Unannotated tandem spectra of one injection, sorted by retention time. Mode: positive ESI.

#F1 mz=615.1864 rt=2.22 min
338.1078 (I=25), 337.1048 (I=100), 301.0706 (I=10)

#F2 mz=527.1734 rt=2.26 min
527.1678 (I=100), 487.1271 (I=9), 465.1786 (I=10), 419.1443 (I=10), 383.1294 (I=11), 375.0779 (I=9), 371.0737 (I=9), 348.1203 (I=8), 337.1049 (I=22), 329.1039 (I=8), 320.1409 (I=8), 300.1541 (I=10), 267.1465 (I=8), 241.1394 (I=10), 238.9552 (I=9), 228.0668 (I=8), 211.0813 (I=9), 162.0299 (I=10)

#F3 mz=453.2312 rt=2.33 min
453.2284 (I=100), 451.2141 (I=4), 436.2312 (I=7), 435.2223 (I=20), 418.1747 (I=4), 406.1070 (I=4), 401.1197 (I=4), 353.0125 (I=7), 337.1005 (I=6), 316.7113 (I=4), 291.0906 (I=4), 263.1181 (I=6), 237.0752 (I=4), 227.0911 (I=4), 217.0980 (I=4), 201.1098 (I=4), 188.0769 (I=4), 153.0925 (I=5)

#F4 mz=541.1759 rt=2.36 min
528.4982 (I=16), 523.1711 (I=38), 510.4947 (I=16), 507.4982 (I=15), 505.1531 (I=17), 498.4749 (I=23), 420.1261 (I=25), 419.1161 (I=16), 407.0485 (I=16), 292.1207 (I=16), 291.1091 (I=100), 283.1538 (I=17), 273.0793 (I=18), 245.0981 (I=27), 233.0621 (I=28), 197.0388 (I=17), 187.0520 (I=22), 169.0483 (I=25)

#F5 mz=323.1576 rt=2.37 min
313.1019 (I=14), 300.1867 (I=12), 275.1306 (I=9), 262.0641 (I=9), 247.0594 (I=10), 246.1052 (I=17), 232.1316 (I=8), 225.9887 (I=10), 223.0802 (I=8), 181.0531 (I=13), 173.0705 (I=10), 172.9466 (I=8), 161.0803 (I=8), 125.0785 (I=13), 124.0751 (I=100), 120.0919 (I=8), 106.0379 (I=10), 75.0434 (I=10)

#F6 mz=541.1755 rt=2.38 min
524.1603 (I=24), 523.1651 (I=26), 507.5008 (I=100), 505.1597 (I=26), 498.4929 (I=53), 419.1175 (I=18), 337.1049 (I=21), 309.1220 (I=21), 292.1047 (I=17), 291.1060 (I=81), 273.1006 (I=34), 263.0873 (I=19), 197.0497 (I=49), 187.0580 (I=35), 181.0486 (I=81), 169.0492 (I=54), 149.0612 (I=25), 127.0305 (I=17)

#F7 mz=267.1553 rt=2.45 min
267.1564 (I=100), 251.9292 (I=3), 249.9817 (I=3), 249.1434 (I=5), 245.0683 (I=3), 245.0365 (I=4), 237.1038 (I=4), 235.1310 (I=4), 233.0358 (I=3), 219.1312 (I=3), 206.0512 (I=3), 186.1351 (I=3), 183.0944 (I=3), 182.0831 (I=5), 173.0941 (I=3), 152.1192 (I=3), 139.0708 (I=3), 105.0268 (I=3)

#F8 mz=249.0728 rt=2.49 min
249.0759 (I=100), 230.1674 (I=4), 224.1540 (I=6), 218.0754 (I=5), 208.0493 (I=7), 197.0086 (I=5), 181.0380 (I=4), 175.0909 (I=5), 173.0568 (I=10), 157.0853 (I=4), 143.0891 (I=5), 143.0578 (I=4), 129.0936 (I=6), 124.0860 (I=5), 119.0846 (I=4), 105.0350 (I=6), 87.9733 (I=4), 82.0646 (I=5)

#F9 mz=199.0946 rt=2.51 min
199.0949 (I=100), 189.0777 (I=10), 179.0613 (I=9), 174.9881 (I=9), 171.1408 (I=8), 168.9311 (I=12), 164.1595 (I=9), 157.0753 (I=10), 157.0262 (I=11), 156.9585 (I=7), 154.0854 (I=8), 148.0423 (I=11), 144.9749 (I=7), 137.0988 (I=7), 126.0450 (I=11), 116.0130 (I=11), 105.0361 (I=20), 85.1022 (I=7)

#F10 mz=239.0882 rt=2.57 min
239.0901 (I=100), 229.0503 (I=7), 219.0627 (I=6), 216.0753 (I=6), 205.1477 (I=6), 193.0943 (I=6), 179.0003 (I=7), 176.1161 (I=6), 165.0860 (I=6), 163.0729 (I=20), 153.0453 (I=8), 151.1503 (I=6), 149.1340 (I=7), 137.0273 (I=6), 130.0762 (I=7), 125.1350 (I=6), 123.0426 (I=6), 122.0622 (I=6)

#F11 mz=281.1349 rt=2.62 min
281.1369 (I=100), 272.0621 (I=7), 265.1436 (I=6), 265.1027 (I=5), 251.1251 (I=37), 245.1019 (I=7), 238.9994 (I=7), 228.9934 (I=7), 225.1134 (I=5), 218.9336 (I=5), 188.0818 (I=7), 179.0588 (I=6), 169.1072 (I=5), 165.0883 (I=9), 149.0956 (I=5), 139.0374 (I=12), 122.0315 (I=5), 105.0264 (I=5)

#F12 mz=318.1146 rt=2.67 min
314.8938 (I=15), 309.1085 (I=31), 303.1266 (I=13), 300.1123 (I=13), 285.1045 (I=12), 245.0342 (I=13), 243.1002 (I=13), 228.0871 (I=16), 225.0767 (I=13), 215.0246 (I=14), 163.0278 (I=13), 153.1313 (I=12), 150.0629 (I=100), 150.0376 (I=16), 149.0594 (I=79), 111.0462 (I=12), 106.0380 (I=21), 105.0307 (I=17)

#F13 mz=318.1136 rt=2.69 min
309.1121 (I=17), 305.3134 (I=10), 285.1023 (I=15), 267.0972 (I=16), 258.0824 (I=11), 233.0844 (I=12), 224.0789 (I=10), 218.0902 (I=11), 217.1243 (I=12), 207.0706 (I=10), 197.0440 (I=11), 193.0587 (I=11), 151.0424 (I=16), 150.0629 (I=72), 149.0977 (I=9), 149.0591 (I=100), 101.0604 (I=9), 98.9754 (I=12)

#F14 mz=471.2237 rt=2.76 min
471.2243 (I=100), 469.2458 (I=6), 469.1707 (I=4), 412.2020 (I=8), 355.1610 (I=5), 315.1248 (I=6), 298.1116 (I=5), 297.1091 (I=12), 293.1370 (I=5), 255.1017 (I=25), 253.0865 (I=4), 237.0862 (I=5), 195.0842 (I=5), 163.0738 (I=6), 157.1084 (I=18), 155.0742 (I=5), 125.0890 (I=4), 98.0613 (I=7)

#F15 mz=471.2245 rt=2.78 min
471.2214 (I=100), 469.1904 (I=9), 451.9726 (I=10), 433.1696 (I=11), 356.6787 (I=11), 327.1318 (I=10), 317.0720 (I=9), 310.0829 (I=11), 307.1580 (I=10), 297.1115 (I=20), 280.1070 (I=10), 267.1534 (I=10), 265.1470 (I=16), 261.1224 (I=13), 255.1030 (I=19), 236.8832 (I=10), 166.0987 (I=12), 157.1056 (I=14)

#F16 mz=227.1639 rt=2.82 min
227.1651 (I=83), 209.1533 (I=81), 191.1422 (I=26), 173.1301 (I=10), 169.1225 (I=19), 167.1434 (I=17), 153.0872 (I=8), 152.1158 (I=7), 151.1116 (I=43), 149.1328 (I=15), 139.1117 (I=7), 131.0830 (I=9), 127.1123 (I=100), 123.0790 (I=27), 110.1061 (I=8), 109.1011 (I=80), 105.0293 (I=7), 93.0711 (I=7)

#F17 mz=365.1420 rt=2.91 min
363.1734 (I=20), 352.4060 (I=13), 263.0993 (I=12), 263.0695 (I=14), 259.0400 (I=10), 255.1201 (I=17), 247.1290 (I=12), 236.1386 (I=100), 235.0893 (I=13), 231.0723 (I=12), 219.1442 (I=11), 218.1319 (I=52), 197.1124 (I=14), 179.0975 (I=15), 148.0498 (I=15), 133.0648 (I=10), 130.0574 (I=12), 105.0345 (I=12)

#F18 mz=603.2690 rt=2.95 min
433.1754 (I=4), 416.1667 (I=20), 415.1643 (I=100), 264.0814 (I=5), 263.0798 (I=36), 245.0690 (I=28), 227.0589 (I=16), 209.0482 (I=3)

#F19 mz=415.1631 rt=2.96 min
415.1642 (I=100), 264.0840 (I=12), 263.0807 (I=84), 261.0441 (I=5), 249.0592 (I=5), 246.0700 (I=7), 245.0704 (I=85), 243.0608 (I=4), 228.0632 (I=5), 227.0603 (I=36), 215.0572 (I=6), 209.0478 (I=10), 191.0377 (I=5), 189.0480 (I=9), 171.0334 (I=8), 165.0228 (I=6), 153.0211 (I=6), 105.0292 (I=4)

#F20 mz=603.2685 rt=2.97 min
417.1700 (I=6), 416.1663 (I=22), 415.1641 (I=100), 365.1391 (I=5), 337.1005 (I=6), 263.0803 (I=35), 246.0718 (I=3), 245.0689 (I=26), 227.0592 (I=13), 209.0480 (I=4)

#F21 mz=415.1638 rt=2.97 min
415.1637 (I=69), 382.1336 (I=9), 367.7422 (I=11), 334.1091 (I=10), 312.1438 (I=10), 267.0524 (I=12), 264.0822 (I=9), 263.0797 (I=100), 263.0291 (I=8), 245.0714 (I=63), 228.0629 (I=11), 227.0608 (I=43), 199.0768 (I=8), 197.0443 (I=8), 189.0415 (I=13), 173.0586 (I=9), 127.0395 (I=10), 108.9257 (I=8)

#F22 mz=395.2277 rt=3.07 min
393.2214 (I=13), 393.1907 (I=13), 353.2202 (I=10), 347.0327 (I=12), 262.1516 (I=21), 243.1527 (I=11), 221.1366 (I=16), 210.1164 (I=25), 188.1009 (I=14), 177.1100 (I=42), 175.0955 (I=8), 168.1106 (I=10), 166.0922 (I=96), 144.0791 (I=54), 133.0849 (I=84), 90.0607 (I=9), 89.0597 (I=100), 87.0333 (I=10)

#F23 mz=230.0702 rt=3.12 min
230.0703 (I=100), 225.0650 (I=6), 216.0271 (I=2), 215.0224 (I=32), 212.1002 (I=3), 207.0542 (I=5), 198.0175 (I=2), 197.0123 (I=22), 181.0378 (I=6), 179.0019 (I=16), 163.0281 (I=6), 160.9914 (I=5), 150.0625 (I=13), 149.0591 (I=14), 106.0355 (I=7), 105.0331 (I=66), 95.0488 (I=2), 77.0387 (I=3)

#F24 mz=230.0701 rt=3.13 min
230.0699 (I=100), 225.0627 (I=6), 216.0268 (I=3), 215.0226 (I=35), 212.1016 (I=3), 207.0550 (I=6), 198.0147 (I=3), 197.0118 (I=22), 181.0382 (I=7), 179.0023 (I=11), 163.0277 (I=7), 160.9906 (I=6), 150.0624 (I=11), 149.0593 (I=15), 145.0167 (I=3), 106.0378 (I=4), 105.0333 (I=59), 95.0502 (I=2)

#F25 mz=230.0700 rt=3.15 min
230.0701 (I=100), 225.0637 (I=7), 216.0258 (I=2), 215.0221 (I=29), 212.0993 (I=3), 207.0535 (I=4), 197.0125 (I=16), 181.0372 (I=6), 179.0021 (I=14), 163.0287 (I=5), 160.9910 (I=6), 150.0618 (I=9), 149.0589 (I=12), 145.0172 (I=2), 106.0367 (I=6), 105.0337 (I=50), 95.0487 (I=3), 77.0387 (I=2)

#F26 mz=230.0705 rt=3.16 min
230.0705 (I=100), 225.0641 (I=6), 216.0287 (I=1), 215.0227 (I=18), 212.0999 (I=2), 208.0595 (I=1), 207.0557 (I=7), 198.0106 (I=1), 197.0127 (I=11), 181.0370 (I=5), 179.0021 (I=6), 163.0270 (I=4), 160.9900 (I=2), 150.0641 (I=5), 149.0599 (I=9), 145.0182 (I=2), 106.0351 (I=3), 105.0335 (I=40)

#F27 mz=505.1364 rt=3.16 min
502.7643 (I=8), 502.2693 (I=10), 459.1308 (I=32), 314.0664 (I=24), 313.0599 (I=95), 311.0751 (I=6), 296.0537 (I=21), 295.0476 (I=100), 285.0649 (I=31), 267.0538 (I=19), 249.0432 (I=8), 233.0779 (I=9), 216.0232 (I=7), 215.0214 (I=31), 197.0124 (I=27), 185.0829 (I=7), 179.0019 (I=24), 160.9911 (I=15)

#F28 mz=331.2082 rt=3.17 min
331.2088 (I=100), 329.1938 (I=8), 285.0627 (I=3), 261.1817 (I=3), 249.0580 (I=3), 230.0692 (I=11), 215.0199 (I=6), 185.1211 (I=2), 149.0599 (I=74), 131.0554 (I=2), 105.0342 (I=8)

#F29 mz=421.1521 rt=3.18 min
421.1505 (I=15), 247.0863 (I=8), 229.0741 (I=6), 212.0994 (I=7), 211.0960 (I=50), 150.0611 (I=7), 149.0593 (I=100), 105.0336 (I=10)

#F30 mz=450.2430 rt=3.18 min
450.2417 (I=100), 448.2314 (I=11), 447.7444 (I=30), 439.7506 (I=12), 347.1208 (I=7), 297.0960 (I=7), 272.0834 (I=8), 267.0558 (I=14), 257.0675 (I=8), 238.9980 (I=13), 232.1270 (I=10), 181.0451 (I=11), 166.0931 (I=14), 149.0583 (I=11), 144.0767 (I=24), 139.0704 (I=7), 133.0856 (I=15), 121.0302 (I=11)

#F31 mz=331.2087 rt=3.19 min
331.2083 (I=100), 329.1919 (I=7), 230.0625 (I=3), 197.0096 (I=4), 179.0043 (I=3), 150.0637 (I=9), 149.0592 (I=100), 123.1158 (I=3), 105.0325 (I=10)

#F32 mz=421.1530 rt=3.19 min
421.1551 (I=27), 419.1939 (I=4), 247.0859 (I=27), 229.0744 (I=11), 217.0734 (I=3), 215.0292 (I=5), 213.1054 (I=5), 212.1007 (I=9), 211.0972 (I=48), 178.9973 (I=4), 150.0630 (I=12), 149.0602 (I=100), 105.0329 (I=11)

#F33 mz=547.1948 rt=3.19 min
338.1077 (I=25), 337.1039 (I=100), 233.0778 (I=16), 181.0500 (I=3)

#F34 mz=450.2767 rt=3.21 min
447.7371 (I=9), 389.0436 (I=8), 243.1506 (I=6), 230.0738 (I=7), 221.1410 (I=34), 199.1243 (I=25), 177.1118 (I=35), 164.1101 (I=6), 155.1005 (I=30), 149.1929 (I=6), 146.0948 (I=6), 133.0854 (I=48), 124.0810 (I=17), 107.0706 (I=5), 102.0700 (I=23), 89.0596 (I=100), 87.0452 (I=9), 80.0534 (I=12)

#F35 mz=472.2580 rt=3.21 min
472.2594 (I=100), 469.7520 (I=10), 469.2467 (I=14), 462.2707 (I=5), 461.7811 (I=5), 461.2701 (I=16), 283.0225 (I=4), 265.1417 (I=6), 262.1066 (I=3), 261.1089 (I=17), 254.1438 (I=5), 233.0798 (I=13), 210.1224 (I=9), 188.1050 (I=7), 177.1082 (I=5), 149.0573 (I=5), 133.0846 (I=11), 89.0594 (I=10)

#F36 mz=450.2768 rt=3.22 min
439.2652 (I=18), 436.1917 (I=12), 291.0677 (I=13), 279.0797 (I=12), 277.0930 (I=17), 251.0890 (I=13), 233.0780 (I=27), 221.1405 (I=18), 211.0962 (I=13), 197.0145 (I=18), 177.1118 (I=61), 163.0702 (I=12), 155.0757 (I=18), 146.0929 (I=17), 133.0886 (I=71), 133.0638 (I=17), 115.9580 (I=12), 89.0598 (I=100)

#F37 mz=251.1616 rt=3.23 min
251.1606 (I=100), 249.1115 (I=5), 233.1543 (I=8), 227.0536 (I=4), 225.0609 (I=4), 217.0385 (I=4), 191.1105 (I=6), 178.0638 (I=7), 165.0997 (I=6), 160.0395 (I=4), 138.1251 (I=4), 131.0486 (I=6), 119.0827 (I=6), 117.0393 (I=6), 107.0856 (I=5), 105.0379 (I=7), 99.0460 (I=4), 95.0868 (I=4)

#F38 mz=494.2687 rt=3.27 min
494.2682 (I=100), 492.2716 (I=12), 491.7592 (I=15), 491.2543 (I=11), 483.7810 (I=9), 483.2519 (I=5), 481.3147 (I=5), 459.1193 (I=10), 337.1043 (I=6), 303.0212 (I=10), 285.0684 (I=10), 281.1419 (I=10), 279.1360 (I=7), 251.1299 (I=8), 188.1035 (I=14), 160.9939 (I=5), 134.0881 (I=6), 133.0860 (I=6)

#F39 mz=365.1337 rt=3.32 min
365.1351 (I=100), 363.1741 (I=2), 363.1337 (I=1), 352.9991 (I=2), 337.2090 (I=2), 317.1499 (I=1), 285.0596 (I=2), 284.1410 (I=1), 283.1183 (I=1), 276.0769 (I=1), 267.0659 (I=2), 251.1185 (I=1), 241.0086 (I=1), 231.0304 (I=1), 179.0068 (I=2), 139.0521 (I=2), 127.0368 (I=1), 123.0523 (I=1)

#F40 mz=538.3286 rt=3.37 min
535.7877 (I=19), 535.2883 (I=11), 527.8139 (I=10), 498.4955 (I=10), 337.1117 (I=11), 265.1618 (I=12), 264.1247 (I=13), 244.1567 (I=10), 233.0774 (I=35), 221.1367 (I=27), 199.1298 (I=17), 177.1126 (I=69), 155.0977 (I=32), 146.1092 (I=9), 146.0921 (I=15), 133.0855 (I=55), 102.0678 (I=22), 89.0603 (I=100)

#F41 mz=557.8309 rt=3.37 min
557.8249 (I=100), 556.2996 (I=20), 555.2043 (I=19), 549.8185 (I=58), 549.3214 (I=84), 546.8372 (I=18), 538.3342 (I=18), 366.0294 (I=19), 320.1874 (I=26), 276.1529 (I=41), 254.1429 (I=37), 232.1291 (I=37), 210.1125 (I=18), 188.1031 (I=37), 177.1112 (I=71), 144.0793 (I=29), 133.0839 (I=94), 89.0608 (I=47)

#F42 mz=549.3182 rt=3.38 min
338.1062 (I=22), 337.1054 (I=100), 276.1559 (I=4), 233.0792 (I=14), 188.1032 (I=3), 177.1122 (I=6), 166.0921 (I=3), 133.0837 (I=6), 89.0600 (I=6)

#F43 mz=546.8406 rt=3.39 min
338.1096 (I=18), 337.1040 (I=100), 233.0790 (I=15), 188.1047 (I=6), 133.0844 (I=5), 89.0597 (I=5)

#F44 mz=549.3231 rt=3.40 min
339.1090 (I=6), 338.1082 (I=25), 337.1046 (I=100), 233.0789 (I=16), 133.0858 (I=5), 89.0589 (I=7)

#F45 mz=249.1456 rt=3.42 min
249.1477 (I=100), 247.1330 (I=3), 247.0950 (I=3), 233.0349 (I=3), 229.0809 (I=6), 224.0220 (I=5), 218.1142 (I=7), 189.1288 (I=5), 179.0048 (I=3), 174.0906 (I=3), 163.0377 (I=4), 152.9811 (I=3), 150.0501 (I=4), 143.0868 (I=4), 129.0714 (I=4), 99.0483 (I=5), 93.0758 (I=5), 84.9585 (I=3)

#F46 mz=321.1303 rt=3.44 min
321.1327 (I=100), 319.1373 (I=3), 252.9662 (I=3), 248.9981 (I=3), 244.1129 (I=2), 236.1138 (I=3), 236.0602 (I=3), 233.1197 (I=3), 202.0421 (I=3), 199.0927 (I=3), 196.0910 (I=3), 191.1456 (I=2), 171.0054 (I=3), 142.0382 (I=3), 137.0902 (I=2), 129.0661 (I=3), 97.0982 (I=3), 96.0850 (I=3)

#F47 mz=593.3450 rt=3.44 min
591.3167 (I=63), 582.3623 (I=4), 467.2355 (I=4), 466.2325 (I=10), 345.1719 (I=6), 344.1685 (I=21), 343.1660 (I=100), 337.1040 (I=6), 307.1656 (I=5), 283.1682 (I=5), 211.1226 (I=6), 210.1129 (I=5), 188.1033 (I=6), 177.1129 (I=14), 164.0702 (I=6), 144.0757 (I=4), 133.0859 (I=13), 89.0606 (I=14)

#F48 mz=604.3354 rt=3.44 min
604.3364 (I=100), 602.3573 (I=4), 601.8595 (I=17), 601.8185 (I=9), 601.3306 (I=6), 593.8542 (I=7), 593.3485 (I=9), 365.1327 (I=9), 337.1045 (I=7), 290.1168 (I=6), 289.1029 (I=26), 254.1441 (I=5), 232.1276 (I=4), 188.1019 (I=4), 177.1165 (I=5), 144.0783 (I=4), 133.0861 (I=10), 89.0575 (I=5)

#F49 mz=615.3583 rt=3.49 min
613.3008 (I=100), 612.7609 (I=20), 612.3241 (I=18), 365.1489 (I=40), 338.1068 (I=20), 337.0962 (I=29), 325.1463 (I=16), 307.1747 (I=18), 259.0877 (I=18), 232.1320 (I=18), 210.1174 (I=19), 188.1023 (I=21), 177.1119 (I=26), 144.0778 (I=21), 133.0878 (I=55), 107.0482 (I=17), 89.0592 (I=30), 87.0417 (I=20)

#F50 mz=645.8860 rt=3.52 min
645.8892 (I=26), 643.3904 (I=8), 638.3751 (I=10), 635.4050 (I=13), 634.8921 (I=18), 435.2426 (I=9), 337.1058 (I=100), 335.1805 (I=13), 326.0520 (I=9), 321.2213 (I=9), 265.0698 (I=9), 254.1458 (I=9), 155.0987 (I=11), 149.0604 (I=23), 144.0752 (I=9), 133.0851 (I=23), 105.0313 (I=9), 89.0581 (I=12)

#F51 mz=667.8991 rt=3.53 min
667.8937 (I=100), 665.9246 (I=30), 665.4368 (I=13), 659.8829 (I=39), 659.3937 (I=38), 638.0869 (I=16), 592.0034 (I=13), 516.1647 (I=13), 473.0946 (I=13), 407.2026 (I=17), 379.1735 (I=17), 350.6764 (I=16), 337.1006 (I=20), 298.1667 (I=18), 177.1110 (I=19), 144.0779 (I=20), 133.0869 (I=44), 89.0591 (I=39)

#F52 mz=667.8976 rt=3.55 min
667.9005 (I=100), 665.9214 (I=25), 665.4233 (I=64), 660.8763 (I=32), 659.3777 (I=31), 600.6558 (I=25), 541.5837 (I=31), 429.1547 (I=31), 352.1754 (I=36), 350.1971 (I=30), 343.1578 (I=28), 337.1042 (I=41), 325.1066 (I=31), 309.1913 (I=29), 232.1335 (I=25), 133.0835 (I=35), 129.0659 (I=26), 89.0605 (I=27)

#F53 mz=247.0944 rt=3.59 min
247.0922 (I=100), 229.0766 (I=7), 227.0587 (I=7), 219.0976 (I=8), 217.1183 (I=8), 217.0374 (I=9), 215.0254 (I=14), 209.1942 (I=14), 196.9945 (I=13), 183.9239 (I=7), 181.0283 (I=8), 174.0969 (I=8), 169.1145 (I=8), 164.0416 (I=7), 145.0048 (I=9), 141.0166 (I=8), 137.0960 (I=9), 118.9984 (I=9)

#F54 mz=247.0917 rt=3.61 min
235.0249 (I=100), 221.0897 (I=59), 219.0725 (I=55), 210.1185 (I=55), 192.0728 (I=49), 191.1126 (I=33), 185.0437 (I=37), 181.0330 (I=39), 178.9989 (I=37), 173.0035 (I=47), 168.9585 (I=45), 157.0961 (I=53), 142.0333 (I=88), 134.0741 (I=86), 97.0260 (I=55), 81.0696 (I=69)

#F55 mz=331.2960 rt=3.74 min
331.2959 (I=19), 213.2047 (I=5), 212.2023 (I=36), 209.1188 (I=3), 150.0611 (I=8), 149.0595 (I=100), 105.0326 (I=8)

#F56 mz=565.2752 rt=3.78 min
546.2886 (I=4), 449.9440 (I=4), 398.0133 (I=4), 362.1278 (I=4), 339.1090 (I=10), 338.1107 (I=29), 337.1032 (I=100), 314.9413 (I=6), 287.0141 (I=4), 261.1166 (I=6), 252.1239 (I=5), 251.1645 (I=15), 233.0594 (I=4), 152.9915 (I=4), 149.0605 (I=5), 133.0858 (I=10), 133.0663 (I=4), 126.0491 (I=4)

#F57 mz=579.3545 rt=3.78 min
579.3466 (I=18), 577.3408 (I=12), 510.1796 (I=11), 366.1338 (I=24), 365.1434 (I=18), 339.1130 (I=23), 338.1080 (I=87), 338.0471 (I=10), 337.1043 (I=100), 326.1429 (I=11), 265.1623 (I=11), 262.1139 (I=39), 261.1081 (I=44), 261.0098 (I=10), 215.0279 (I=10), 155.0959 (I=18), 133.0848 (I=25), 111.0716 (I=10)

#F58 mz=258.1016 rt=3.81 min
258.1021 (I=100), 249.1005 (I=8), 246.0326 (I=7), 237.0498 (I=8), 235.0743 (I=7), 229.0746 (I=6), 215.0202 (I=17), 210.0791 (I=7), 201.0716 (I=6), 198.0150 (I=8), 197.0103 (I=39), 191.0583 (I=11), 180.0040 (I=10), 179.0035 (I=16), 164.0806 (I=22), 163.0739 (I=22), 163.0500 (I=13), 105.0329 (I=38)

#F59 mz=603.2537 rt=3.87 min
601.1909 (I=6), 367.1429 (I=6), 366.1393 (I=31), 365.1355 (I=100), 262.1111 (I=7), 261.1115 (I=30), 197.0148 (I=5)

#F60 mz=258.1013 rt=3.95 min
258.1018 (I=100), 255.0514 (I=4), 240.1328 (I=5), 216.0246 (I=4), 215.0220 (I=40), 209.0667 (I=7), 206.0887 (I=11), 197.0827 (I=24), 197.0120 (I=34), 191.0584 (I=5), 179.0021 (I=18), 165.0792 (I=5), 164.0777 (I=14), 163.0738 (I=19), 160.9909 (I=6), 117.0920 (I=7), 106.0359 (I=3), 105.0340 (I=16)

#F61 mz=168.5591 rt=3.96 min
167.0184 (I=5), 166.0577 (I=86), 157.0519 (I=55), 149.9917 (I=6), 148.9894 (I=7), 148.0504 (I=7), 144.0619 (I=6), 135.0535 (I=10), 135.0087 (I=5), 132.9924 (I=6), 131.0029 (I=25), 126.0497 (I=4), 109.0653 (I=4), 106.0354 (I=10), 106.0163 (I=6), 105.0330 (I=100), 95.0451 (I=7), 84.9585 (I=6)

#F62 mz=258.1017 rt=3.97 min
258.1013 (I=100), 240.1268 (I=7), 233.0343 (I=5), 216.0273 (I=6), 215.0223 (I=59), 209.0685 (I=7), 206.0875 (I=13), 197.0840 (I=27), 197.0117 (I=44), 191.0597 (I=5), 179.0023 (I=21), 164.0785 (I=15), 163.0757 (I=16), 160.9899 (I=7), 145.0700 (I=4), 117.0900 (I=8), 106.0366 (I=6), 105.0327 (I=25)

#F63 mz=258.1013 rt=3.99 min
258.1011 (I=100), 240.1326 (I=7), 239.1272 (I=3), 216.0271 (I=4), 215.0228 (I=53), 209.0695 (I=4), 206.0851 (I=12), 197.0845 (I=21), 197.0123 (I=34), 191.0595 (I=6), 180.0051 (I=4), 179.0022 (I=22), 164.0788 (I=14), 163.0757 (I=19), 160.9897 (I=13), 145.0704 (I=4), 117.0885 (I=3), 105.0330 (I=18)

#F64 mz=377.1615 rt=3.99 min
313.0943 (I=4), 295.0859 (I=4), 259.1026 (I=10), 258.1024 (I=100), 215.0221 (I=8), 197.0849 (I=4), 197.0123 (I=8), 179.0008 (I=5)

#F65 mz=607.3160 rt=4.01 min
607.3159 (I=76), 391.2047 (I=11), 388.2099 (I=30), 387.2053 (I=100), 369.1950 (I=29), 367.1469 (I=32), 366.1362 (I=81), 365.1337 (I=55), 351.1826 (I=35), 313.0952 (I=11), 287.1214 (I=15), 269.1031 (I=21), 262.1150 (I=28), 261.1092 (I=23), 259.1247 (I=10), 229.0745 (I=11), 188.1077 (I=10), 89.0583 (I=10)

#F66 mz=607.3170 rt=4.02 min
607.3146 (I=100), 605.3207 (I=11), 480.2054 (I=11), 388.2091 (I=10), 387.2050 (I=81), 370.1995 (I=16), 369.1933 (I=79), 366.1414 (I=58), 365.1365 (I=38), 351.1852 (I=18), 287.1157 (I=11), 269.1046 (I=8), 263.1169 (I=8), 262.1148 (I=15), 261.1094 (I=11), 251.0918 (I=10), 247.0866 (I=27), 229.0746 (I=11)

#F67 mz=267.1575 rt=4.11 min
267.1562 (I=100), 249.1392 (I=7), 247.0649 (I=4), 221.1255 (I=5), 219.0133 (I=5), 215.1299 (I=5), 209.1211 (I=4), 208.1449 (I=5), 207.1381 (I=10), 187.0822 (I=4), 181.1642 (I=6), 167.1436 (I=4), 164.1001 (I=6), 153.0558 (I=4), 123.0377 (I=5), 121.1057 (I=4), 119.0833 (I=4), 106.0359 (I=5)

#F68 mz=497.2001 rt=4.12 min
497.1969 (I=32), 437.1834 (I=4), 317.1362 (I=3), 262.1104 (I=9), 261.1104 (I=93), 260.0970 (I=23), 259.0930 (I=100), 175.1073 (I=4), 117.0692 (I=3)

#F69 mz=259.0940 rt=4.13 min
259.0938 (I=100), 258.1053 (I=1)

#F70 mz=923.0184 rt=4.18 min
923.0135 (I=100), 790.9963 (I=4), 789.9905 (I=54), 678.9762 (I=8), 677.9746 (I=38), 657.9657 (I=6), 565.9629 (I=18), 545.9611 (I=7), 453.9462 (I=10), 433.9438 (I=8), 321.9286 (I=14), 319.9340 (I=6), 299.9262 (I=4), 256.9644 (I=4), 250.9126 (I=7), 248.9164 (I=6), 247.9334 (I=13), 229.9208 (I=6)

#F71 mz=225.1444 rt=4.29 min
225.1463 (I=100), 212.1126 (I=9), 208.9989 (I=12), 197.0069 (I=9), 193.1012 (I=30), 192.0023 (I=8), 191.1494 (I=12), 179.0004 (I=28), 167.0762 (I=8), 167.0035 (I=11), 164.1109 (I=11), 163.0896 (I=14), 154.9388 (I=12), 153.0209 (I=12), 144.9964 (I=11), 143.0545 (I=13), 123.0784 (I=9), 105.0300 (I=19)

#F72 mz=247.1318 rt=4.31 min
245.1234 (I=80), 239.0752 (I=97), 225.9644 (I=74), 213.1085 (I=66), 210.9418 (I=91), 200.0398 (I=74), 182.0882 (I=100), 181.0188 (I=60), 165.1293 (I=83), 164.9234 (I=91), 151.1136 (I=69), 145.0972 (I=60), 139.1105 (I=63), 133.1008 (I=69), 127.0718 (I=86), 124.0862 (I=63), 105.0416 (I=66), 99.0456 (I=63)

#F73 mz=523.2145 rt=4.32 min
523.2189 (I=100), 521.2845 (I=16), 507.4972 (I=11), 490.3343 (I=10), 487.2220 (I=9), 464.1938 (I=11), 463.1914 (I=19), 384.0784 (I=9), 370.1922 (I=11), 337.1001 (I=12), 320.0827 (I=13), 313.1203 (I=10), 309.0655 (I=9), 261.1073 (I=17), 257.2158 (I=11), 243.1488 (I=13), 233.0757 (I=13), 143.0907 (I=14)

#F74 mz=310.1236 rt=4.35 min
293.2203 (I=6), 291.1860 (I=7), 279.0833 (I=6), 255.0636 (I=6), 254.0627 (I=18), 223.0179 (I=16), 197.9982 (I=9), 195.1126 (I=9), 184.9650 (I=10), 168.9575 (I=5), 166.9562 (I=100), 147.1193 (I=6), 135.0862 (I=6), 131.0844 (I=5), 123.0787 (I=5), 118.0316 (I=33), 116.0150 (I=25), 100.0229 (I=24)

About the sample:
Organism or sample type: Homo sapiens
Instrument: maXis
Preparation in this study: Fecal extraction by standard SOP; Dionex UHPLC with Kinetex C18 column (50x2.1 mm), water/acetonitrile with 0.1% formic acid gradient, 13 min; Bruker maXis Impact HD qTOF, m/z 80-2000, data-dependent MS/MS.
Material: feces
Dataset: Danone fermentation study
Tags: fecal, fermentation, fermented foods
